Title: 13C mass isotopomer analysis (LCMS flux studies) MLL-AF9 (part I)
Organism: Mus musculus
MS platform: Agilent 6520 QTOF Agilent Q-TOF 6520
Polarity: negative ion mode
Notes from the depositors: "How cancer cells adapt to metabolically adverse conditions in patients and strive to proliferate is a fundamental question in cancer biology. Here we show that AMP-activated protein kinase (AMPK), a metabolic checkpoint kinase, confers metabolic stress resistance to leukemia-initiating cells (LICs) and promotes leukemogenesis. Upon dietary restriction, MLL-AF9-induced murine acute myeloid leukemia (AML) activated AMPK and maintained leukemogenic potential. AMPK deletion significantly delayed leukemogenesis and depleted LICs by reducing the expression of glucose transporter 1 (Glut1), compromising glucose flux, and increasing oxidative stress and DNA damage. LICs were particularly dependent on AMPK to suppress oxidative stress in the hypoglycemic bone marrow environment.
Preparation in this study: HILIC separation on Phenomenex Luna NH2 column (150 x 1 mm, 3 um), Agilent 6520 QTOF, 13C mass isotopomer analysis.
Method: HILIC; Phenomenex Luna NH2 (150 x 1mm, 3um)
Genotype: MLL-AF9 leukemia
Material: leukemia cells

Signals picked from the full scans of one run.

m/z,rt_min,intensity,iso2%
421.226,2.55,3.4e4,9
421.305,2.55,2.0e4,-
321.209,2.57,1.3e4,-
445.351,2.57,6.2e3,-
307.194,2.59,1.7e4,-
337.205,2.59,8.3e3,-
423.304,2.59,6.4e3,-
293.178,2.62,9.5e4,6
865.502,2.64,1.0e5,24
309.173,2.65,9.2e3,-
465.302,2.67,1.8e4,15
279.162,2.67,1.7e4,8
810.538,2.67,8.8e3,46
710.453,2.69,8.0e3,49
339.198,2.70,2.6e4,7
841.502,2.70,1.3e4,-
265.147,2.72,2.5e5,6
429.078,2.72,1.6e4,9
325.183,2.75,4.4e4,7
791.487,2.75,3.7e4,-
843.516,2.77,9.2e3,-
817.503,2.79,4.2e4,-
500.277,2.80,2.7e4,16
736.470,2.80,8.7e3,-
302.065,2.80,8.6e3,-
311.167,2.82,4.9e4,7
460.283,2.82,8.1e3,-
462.298,2.85,5.4e4,-
476.277,2.85,1.9e4,-
243.061,2.85,1.7e4,-
869.531,2.85,7.3e3,-
436.282,2.89,1.7e5,-
478.293,2.89,6.8e4,-
297.152,2.89,1.8e4,7
717.470,2.89,1.3e4,17
279.038,2.90,4.2e4,36
743.491,2.92,1.3e4,-
450.269,2.92,1.2e4,-
480.309,2.94,2.7e5,6
452.277,2.94,1.2e5,5
464.313,2.94,8.1e4,-
538.267,2.94,8.6e3,42
769.504,2.95,1.5e4,-
793.502,2.97,3.3e4,-
438.296,2.97,2.9e4,6
819.518,2.99,1.5e5,15
209.084,3.00,1.9e4,9
466.327,3.05,1.7e4,9
535.340,3.05,6.1e3,38
327.234,3.07,1.2e4,-
329.249,3.10,6.2e3,-
195.069,3.10,6.0e3,-
795.518,3.14,1.9e4,-
307.263,3.15,1.2e4,-
303.232,3.17,3.0e4,-
309.279,3.17,9.8e3,-
720.490,3.17,6.9e3,-
363.326,3.19,1.5e4,-
207.138,3.19,7.7e3,-
299.258,3.19,6.7e3,-
745.502,3.20,5.5e4,14
281.248,3.22,1.7e5,-
373.294,3.22,2.3e4,-
719.485,3.22,1.5e4,-
379.251,3.22,6.5e3,14
283.264,3.23,6.7e5,2
269.247,3.23,1.3e4,-
279.232,3.25,2.6e4,-
726.543,3.25,1.3e4,-
311.294,3.27,1.1e4,-
386.272,3.27,8.2e3,10
255.232,3.30,4.5e5,2
771.517,3.32,4.3e4,-
727.546,3.32,6.8e3,-
797.535,3.33,8.9e3,20
253.216,3.35,4.6e4,-
241.216,3.37,1.4e4,-
365.341,3.38,2.5e4,-
449.339,3.40,1.5e4,-
555.272,3.40,1.0e4,-
822.566,3.42,1.3e4,-
511.302,3.43,1.2e4,-
227.201,3.45,4.4e4,4
509.287,3.47,2.3e4,-
339.325,3.50,7.0e3,-
823.570,3.52,7.6e3,-
712.471,3.53,1.2e4,-
219.036,3.57,1.9e4,-
217.038,3.58,5.2e4,-
483.271,3.58,1.0e4,-
213.185,3.58,8.3e3,-
824.572,3.58,6.1e3,-
738.485,3.63,3.2e4,42
243.159,3.65,1.3e4,-
762.527,3.68,1.0e4,-
199.169,3.72,9.5e3,-
719.486,3.73,1.1e4,-
788.539,3.73,9.8e3,-
309.171,3.77,1.0e4,-
766.501,3.78,1.4e4,-
747.517,3.80,1.9e4,15
764.501,3.83,3.0e4,-
774.536,3.83,2.6e4,-
130.086,3.85,1.4e5,-
773.533,3.88,5.2e4,-
775.540,3.88,7.8e3,-
329.151,3.92,1.2e4,-
236.104,3.92,9.4e3,-
220.146,3.92,6.1e3,-
293.175,3.95,7.4e4,3
221.153,3.98,1.1e4,-
271.226,4.03,6.5e3,-
171.137,4.05,1.1e4,-
790.518,4.15,6.8e3,-
367.356,4.18,1.1e4,-
285.097,4.28,9.9e3,-
600.233,4.28,7.9e3,-
157.122,4.30,4.2e4,1
405.154,4.37,5.0e4,-
599.230,4.38,1.4e4,-
465.164,4.43,2.6e4,-
525.142,4.43,9.0e3,-
289.100,4.47,2.7e4,8
406.157,4.47,1.6e4,-
192.048,4.48,1.2e5,6
333.090,4.48,9.9e4,7
143.107,4.52,8.3e3,-
369.067,4.52,7.5e3,47
271.100,4.52,6.8e3,-
407.155,4.57,7.1e3,-
164.071,4.68,4.4e4,-
996.010,4.72,2.0e4,-
805.985,4.72,9.0e3,-
116.071,4.75,1.2e4,-
857.518,4.90,4.4e4,-
883.533,4.92,5.1e4,-
203.081,4.93,1.4e4,-
747.517,4.98,8.1e4,-
597.303,5.00,1.2e4,-
148.043,5.05,8.2e3,-
833.518,5.07,6.9e4,-
807.502,5.07,2.8e4,-
749.525,5.07,1.2e4,-
808.508,5.12,1.4e4,11
571.288,5.15,6.7e3,-
599.318,5.17,4.8e4,-
182.012,5.17,1.9e4,7
835.527,5.18,1.0e4,-
859.533,5.20,2.8e4,-
773.533,5.20,2.0e4,-
869.555,5.28,1.1e4,-
774.537,5.28,1.0e4,-
228.080,5.28,8.4e3,7
737.536,5.30,8.7e4,-
125.017,5.30,1.5e4,-
762.580,5.30,1.3e4,-
169.007,5.32,6.1e3,-
739.538,5.33,3.7e4,-
215.032,5.33,1.5e4,-
843.542,5.33,6.6e3,-
738.539,5.35,3.8e4,-
761.579,5.35,2.5e4,-
179.055,5.35,7.6e3,-
687.546,5.37,9.9e3,-
477.370,5.37,6.3e3,-
775.548,5.40,1.6e4,-
135.030,5.45,4.0e4,-
740.523,5.50,1.9e4,-
846.652,5.62,6.6e3,-
734.534,5.63,5.0e4,-
114.055,5.70,3.4e4,-
735.537,5.70,2.3e4,-
741.526,5.70,8.0e3,-
715.434,5.78,1.1e4,-
736.534,5.80,2.5e4,-
909.549,5.87,1.1e4,-
996.009,5.98,1.2e4,-
742.523,5.98,7.6e3,-
716.513,6.03,7.1e3,-
766.516,6.05,8.2e4,44
465.163,6.07,6.1e3,-
790.559,6.12,3.0e4,-
208.065,6.12,6.4e3,-
716.520,6.13,7.3e3,-
791.562,6.25,1.4e4,-
465.168,6.47,8.0e3,-
192.065,6.50,6.1e3,-
130.050,6.55,5.9e4,-
267.072,6.60,2.7e4,-
816.569,6.63,2.5e4,-
792.533,6.68,5.3e4,-
817.572,6.77,1.3e4,-
793.535,6.82,2.5e4,-
794.532,6.83,2.4e4,14
818.552,6.95,1.6e4,41
175.042,6.97,7.1e3,-
190.053,7.00,1.2e4,-
842.577,7.03,6.9e3,-
166.017,7.10,2.9e4,6
292.071,7.18,7.3e3,-
242.079,7.23,9.8e3,-
882.572,7.23,7.1e3,-
180.065,7.27,2.7e4,-
881.569,7.35,1.3e4,-
381.108,7.38,1.5e4,8
666.595,7.43,7.7e3,-
249.020,7.48,6.7e4,11
521.033,7.48,1.1e4,-
999.109,7.48,6.3e3,49
124.007,7.50,1.2e6,5
499.050,7.50,6.3e4,22
749.079,7.50,2.6e4,34
874.095,7.50,1.9e4,38
624.064,7.50,1.9e4,29
79.957,7.50,7.5e3,-
374.035,7.50,6.4e3,-
271.003,7.55,2.7e4,-
286.977,7.57,7.0e3,-
676.459,7.62,7.3e3,59
885.550,7.75,1.4e5,-
836.538,7.77,3.1e4,-
886.553,7.80,7.0e4,-
835.534,7.85,6.3e4,-
862.554,7.87,5.6e4,-
887.560,7.87,3.4e4,-
861.550,7.92,1.1e5,-
809.519,7.92,6.8e3,-
863.558,7.98,1.8e4,-
754.535,7.98,7.9e3,-
802.568,8.03,1.2e4,-
752.538,8.07,1.6e4,-
573.484,8.10,1.1e5,-
782.501,8.10,1.6e4,-
803.571,8.10,6.1e3,-
659.546,8.12,9.5e3,-
574.480,8.13,1.2e5,-
572.481,8.15,3.0e5,-
776.558,8.17,1.7e4,-
367.243,8.17,8.0e3,43
888.603,8.20,2.2e4,-
732.482,8.22,5.1e4,12
775.549,8.22,3.2e4,-
889.618,8.22,1.0e4,-
647.466,8.22,6.7e3,30
758.498,8.23,3.8e4,12
784.512,8.23,1.2e4,18
753.541,8.23,7.8e3,-
270.975,8.25,6.4e3,-
300.039,8.27,1.1e5,-
301.038,8.27,1.4e4,-
118.050,8.28,2.7e4,-
302.034,8.28,6.7e3,-
983.569,8.30,6.3e3,-
298.989,8.32,1.0e4,-
300.995,8.32,8.9e3,-
959.567,8.33,8.5e3,-
218.076,8.35,7.6e3,-
216.068,8.37,1.9e4,-
221.011,8.42,3.0e4,-
188.049,8.43,2.4e4,-
223.018,8.43,2.3e4,23
115.021,8.43,8.7e3,-
187.042,8.45,8.6e4,-
186.045,8.45,2.1e4,-
189.048,8.47,6.5e4,19
186.112,8.50,2.9e4,-
996.014,8.68,1.4e4,-
738.508,8.72,1.4e4,-
764.527,8.78,8.7e3,-
739.513,8.80,6.9e3,-
145.061,8.82,9.4e5,1
127.050,8.82,8.4e4,-
524.298,8.82,3.5e4,6
109.040,8.83,7.5e3,-
780.548,8.85,9.3e3,-
203.020,8.87,1.2e4,-
746.511,8.87,8.1e3,-
778.553,8.93,1.8e4,-
996.011,8.93,1.1e4,-
688.491,8.97,8.0e3,-
325.032,9.02,9.7e3,-
212.023,9.03,1.0e4,-
157.024,9.07,7.2e3,-
218.102,9.08,7.3e4,-
834.529,9.12,2.0e4,-
804.566,9.13,8.4e3,-
322.076,9.18,1.0e4,-
838.397,9.35,1.6e4,-
128.035,9.37,3.0e5,-
178.050,9.37,6.2e3,15
714.507,9.50,1.1e4,-
113.035,9.53,3.7e4,-
131.045,9.55,1.9e5,-
114.020,9.55,2.6e4,-
996.014,9.63,1.1e4,-
192.033,9.68,3.0e4,-
146.046,9.68,1.2e4,-
847.646,9.72,6.6e3,-
217.082,9.80,3.2e4,-
154.061,9.87,2.8e4,-
219.091,9.87,1.2e4,-
111.019,9.87,9.7e3,-
203.066,9.88,1.5e4,13
175.046,9.92,6.2e3,-
211.000,9.93,1.1e4,-
187.071,9.95,2.6e4,-
173.055,10.08,9.8e3,-
810.529,10.10,1.8e4,-
173.057,10.10,9.9e3,-
214.047,10.17,5.8e4,-
249.032,10.18,6.1e3,-
811.532,10.25,9.1e3,-
135.029,10.32,4.4e4,-
760.513,10.37,1.8e4,-
722.512,10.53,8.7e3,-
786.528,10.55,1.1e4,-
396.140,10.60,8.2e3,-
247.040,10.87,1.2e4,-
245.042,11.15,2.0e4,-
268.799,11.23,9.3e3,-
270.797,11.23,6.6e3,-
141.016,11.25,3.1e4,-
59.014,11.42,7.9e3,-
151.025,11.43,4.2e4,-
330.918,11.48,8.1e3,-
165.039,11.48,6.3e3,-
245.042,11.63,3.8e4,-
195.050,11.70,6.5e4,2
299.023,11.72,7.7e3,-
308.098,11.90,2.8e4,17
195.049,11.98,2.4e4,3
290.087,12.00,1.9e4,-
326.063,12.02,7.2e3,-
258.920,12.08,2.3e4,-
312.907,12.23,7.3e3,-
232.923,12.30,1.8e4,-
283.067,12.30,6.3e3,-
287.051,12.32,3.1e4,-
111.019,12.32,1.5e4,-
794.547,12.38,6.8e3,-
193.034,12.47,4.1e4,-
124.014,12.55,9.1e3,-
167.020,12.57,1.5e5,1
131.082,12.65,7.3e3,-
173.103,12.72,3.6e4,-
333.059,12.73,1.0e4,-
172.957,12.80,1.2e4,-
208.933,12.80,1.2e4,-
154.946,12.80,6.4e3,-
336.897,12.83,6.7e3,-
217.002,12.90,9.9e3,-
205.952,12.95,6.2e3,-
132.029,12.97,3.2e5,2
287.050,12.97,3.8e4,6
115.003,12.97,2.1e4,-
189.987,12.97,1.3e4,38
287.048,12.98,3.3e4,-
996.013,12.98,1.2e4,-
114.018,12.98,8.6e3,-
88.040,12.98,8.4e3,-
301.064,13.03,2.4e4,7
146.045,13.12,1.1e6,3
315.080,13.12,6.5e4,8
331.047,13.12,2.0e4,9
337.061,13.12,1.7e4,-
102.056,13.12,1.2e4,-
353.029,13.12,9.2e3,12
128.035,13.13,1.6e5,3
204.004,13.13,3.1e4,42
168.027,13.13,2.3e4,4
219.970,13.20,6.9e3,-
519.109,13.35,1.1e4,56
247.040,13.40,1.1e4,-
540.052,13.42,5.3e4,5
576.029,13.42,8.3e3,37
720.060,13.42,7.8e3,38
662.101,13.42,6.4e3,11
523.076,13.47,3.0e4,36
442.133,13.47,8.2e3,-
473.082,13.47,7.0e3,-
325.031,13.50,7.2e3,-
441.131,13.57,2.5e4,-
996.012,13.67,6.7e3,-
443.129,13.70,1.1e4,-
378.132,13.85,1.5e4,9
232.923,13.93,1.1e4,-
172.957,13.93,1.0e4,-
208.933,13.97,9.9e3,-
312.907,14.00,7.6e3,-
634.245,14.03,6.3e3,-
616.234,14.05,7.4e3,-
258.920,14.07,2.7e4,-
330.918,14.08,1.0e4,44
257.923,14.12,6.8e3,-
445.051,14.22,4.9e4,4
271.104,14.22,1.1e4,-
311.096,14.22,6.1e3,-
289.114,14.23,8.4e4,3
249.051,14.25,1.6e4,7
239.032,14.28,9.1e3,-
